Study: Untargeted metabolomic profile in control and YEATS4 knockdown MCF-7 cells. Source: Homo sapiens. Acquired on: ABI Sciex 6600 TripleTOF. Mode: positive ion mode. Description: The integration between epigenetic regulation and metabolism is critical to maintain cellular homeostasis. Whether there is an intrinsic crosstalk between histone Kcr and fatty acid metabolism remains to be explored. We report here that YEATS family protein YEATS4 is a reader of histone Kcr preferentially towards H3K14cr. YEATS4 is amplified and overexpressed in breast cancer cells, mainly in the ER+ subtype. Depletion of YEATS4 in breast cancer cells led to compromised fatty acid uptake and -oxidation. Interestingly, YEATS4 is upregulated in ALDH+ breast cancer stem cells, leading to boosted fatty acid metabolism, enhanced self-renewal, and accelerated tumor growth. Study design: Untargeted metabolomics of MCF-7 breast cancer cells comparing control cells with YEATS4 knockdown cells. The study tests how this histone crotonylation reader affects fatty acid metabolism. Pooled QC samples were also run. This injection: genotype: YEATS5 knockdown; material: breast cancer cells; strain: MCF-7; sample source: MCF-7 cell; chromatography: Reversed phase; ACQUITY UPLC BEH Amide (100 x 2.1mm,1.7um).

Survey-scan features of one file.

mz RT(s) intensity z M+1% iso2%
447.238 396 3.0e4 1 21 -
231.106 398 7.0e4 1 10 -
227.123 398 3.1e4 1 11 -
333.190 398 2.2e4 1 17 3
213.131 398 2.0e4 1 10 -
229.128 402 3.3e5 1 9 -
1031.497 402 1.6e4 1 45 14
473.140 403 6.2e4 1 16 3
231.106 403 4.1e4 1 11 -
430.247 403 1.5e4 1 21 -
348.085 405 2.1e6 1 9 2
565.161 405 7.9e4 1 27 11
293.109 405 7.6e4 - - -
426.065 405 6.2e4 1 14 5
276.129 405 2.1e4 1 16 -
363.201 406 1.4e4 1 20 -
138.060 407 3.1e5 1 7 -
405.026 407 1.2e5 1 11 -
168.071 407 1.1e5 1 10 -
422.053 407 6.0e4 1 12 3
955.194 407 4.3e4 1 33 10
809.046 407 3.2e4 1 30 -
96.047 407 2.4e4 - - -
608.116 407 1.2e6 1 15 3
204.095 407 3.9e5 1 9 1
1012.137 407 6.3e4 1 28 12
625.142 407 6.1e4 1 19 -
186.083 408 2.7e5 1 8 1
144.070 408 1.1e5 1 6 -
407.183 408 8.6e4 1 16 3
630.097 408 4.9e4 1 18 5
126.059 408 3.5e4 - - -
136.066 410 8.0e4 - - -
98.987 410 4.0e4 - - -
173.026 410 2.7e4 - - -
332.575 410 2.7e5 2 24 -
664.147 411 2.4e6 1 21 4
542.091 411 1.1e5 1 21 5
123.059 412 1.8e5 - - -
524.079 412 7.8e4 1 22 5
428.053 412 6.3e4 1 11 -
686.126 412 3.1e4 1 29 12
310.189 412 2.6e4 1 20 5
232.091 412 2.0e4 - - -
335.087 412 4.0e4 - - -
234.095 412 1.9e4 1 15 -
336.153 412 1.5e4 1 23 6
405.213 414 3.3e4 1 18 -
325.057 417 1.4e5 1 10 -
212.051 417 6.8e4 - - -
213.024 417 1.8e4 1 7 -
112.053 418 1.5e4 - - -
489.135 418 3.1e5 1 15 3
305.111 418 1.3e5 - - -
148.066 418 1.2e5 - - -
550.151 418 6.2e4 1 20 9
327.093 418 5.6e4 1 11 -
324.072 418 2.7e4 - - -
615.181 418 2.6e4 1 23 5
405.027 419 1.3e5 1 8 2
247.103 419 7.7e4 1 9 -
584.114 419 4.0e4 1 17 5
422.053 419 3.4e4 1 10 3
487.282 421 2.7e4 1 23 -
568.163 421 6.1e4 1 24 -
490.245 421 3.0e4 1 19 4
315.093 422 1.0e5 1 10 -
322.083 422 4.0e4 1 11 -
293.109 422 3.2e4 1 11 2
447.086 422 2.7e4 1 11 -
170.098 423 1.5e4 - - -
156.082 425 9.5e4 1 6 1
110.075 425 6.7e4 1 5 -
277.150 425 1.7e4 1 13 -
223.084 427 6.0e4 1 8 5
356.090 427 2.8e4 1 11 -
284.064 427 2.7e4 1 9 -
304.173 427 2.1e4 - - -
444.050 429 2.0e4 - - -
560.302 430 1.9e4 1 26 5
261.046 432 1.8e4 - - -
170.064 433 2.0e4 1 8 -
234.097 434 5.4e4 1 12 -
324.072 434 3.8e4 - - -
277.114 435 5.2e4 - - -
340.095 437 2.2e4 1 13 5
329.207 438 4.1e4 1 13 -
364.080 439 7.5e4 1 10 2
152.062 439 1.8e4 1 6 -
291.141 443 1.4e5 1 9 1
399.161 443 3.8e4 1 15 5
351.713 443 2.1e4 2 35 -
234.096 447 1.8e4 - - -
335.077 448 1.5e4 1 12 -
247.104 448 1.4e4 - - -
612.154 449 9.0e4 1 19 8
550.151 449 2.7e4 1 22 10
405.027 453 1.8e5 1 11 3
598.093 453 1.6e5 1 15 6
581.065 453 7.2e4 1 20 5
422.054 453 5.2e4 1 11 4
603.049 453 3.1e4 1 19 7
764.142 454 1.5e4 1 31 10
98.987 455 1.9e4 - - -
322.090 456 1.5e5 - - -
428.053 456 3.6e4 - - -
304.076 456 3.4e4 - - -
344.073 456 2.5e4 - - -
527.146 456 2.4e4 1 26 -
286.067 456 2.0e4 - - -
367.154 459 6.8e5 1 11 -
86.098 459 2.9e4 - - -
184.081 460 5.2e6 1 5 1
206.062 460 3.8e4 1 11 -
584.154 460 2.8e4 - - -
125.003 461 6.6e4 1 3 2
427.123 461 3.6e4 - - -
369.160 461 1.7e4 1 26 -
425.119 462 1.6e4 - - -
424.119 462 1.1e5 1 17 8
878.519 467 1.8e4 - - -
1053.826 467 1.7e4 1 39 -
1054.029 468 1.9e4 1 5 -
744.114 469 3.0e4 1 31 8
613.187 469 1.3e6 1 22 9
307.096 469 3.2e5 - - -
464.100 469 3.5e4 - - -
203.157 469 3.0e4 1 11 -
484.136 469 2.8e4 1 19 -
796.258 469 1.9e4 1 31 19
307.596 470 5.5e4 - - -
635.167 470 3.2e4 1 36 16
955.784 473 4.0e4 - - -
955.659 473 3.0e4 - - -
955.409 473 1.9e4 2 131 -
234.096 474 4.4e4 1 13 -
611.586 474 3.9e4 - - -
611.335 474 2.7e4 2 91 -
123.058 474 2.2e4 - - -
814.779 474 1.6e4 3 225 -
1152.456 475 2.0e4 1 44 24
637.841 477 1.6e4 2 60 -
888.824 477 7.3e4 3 118 -
667.120 477 2.4e4 - - -
508.023 477 1.8e4 1 17 -
666.871 477 1.6e4 2 88 -
437.279 479 3.7e4 2 58 -
375.239 480 7.8e4 1 21 3
971.669 480 3.0e4 - - -
971.544 480 2.7e4 - - -
971.795 480 2.6e4 - - -
263.062 480 2.2e4 - - -
863.933 480 2.2e4 - - -
863.822 480 1.7e4 - - -
188.123 480 1.6e4 2 29 -
972.051 480 1.5e4 - - -
948.257 482 4.6e4 2 81 -
948.004 482 3.3e4 2 149 -
247.103 482 1.8e4 1 14 -
262.061 483 1.9e5 - - -
242.652 485 3.7e5 2 26 -
484.297 485 1.2e5 1 23 4
705.062 486 3.8e4 3 92 -
718.145 487 1.6e4 - - -
480.797 489 1.7e4 1 17 -
710.251 491 4.5e4 - - -
993.350 491 2.5e4 1 37 -
710.539 491 2.0e4 - - -
709.966 492 5.9e4 1 4 -
710.108 492 5.7e4 1 3 4
709.824 492 5.3e4 1 9 -
828.126 492 5.1e4 1 8 -
827.960 492 4.6e4 3 104 -
828.460 492 2.9e4 - - -
710.396 492 2.7e4 - - -
993.550 492 2.6e4 1 14 -
621.346 492 2.6e4 - - -
621.471 492 2.5e4 - - -
993.750 492 2.3e4 1 7 -
709.679 492 2.1e4 1 45 -
827.792 492 1.8e4 1 71 -
621.218 492 1.8e4 2 65 -
993.952 492 1.8e4 - - -
621.595 492 1.6e4 - - -
130.090 495 3.0e4 1 8 -
147.117 495 2.5e4 1 8 -
84.083 495 1.7e4 1 5 -
189.167 500 4.3e4 1 10 -
175.126 506 1.5e5 1 6 -
246.192 510 1.2e5 1 10 1
161.133 511 1.7e4 - - -
144.107 511 1.7e4 - - -
357.264 514 3.9e4 1 18 3
243.167 516 4.2e4 2 24 -
399.161 517 2.9e4 - - -
369.266 520 5.5e4 1 16 -
110.075 531 9.6e4 - - -
170.098 533 1.4e4 - - -
156.083 542 1.3e5 - - -
338.356 601 1.8e4 1 22 -
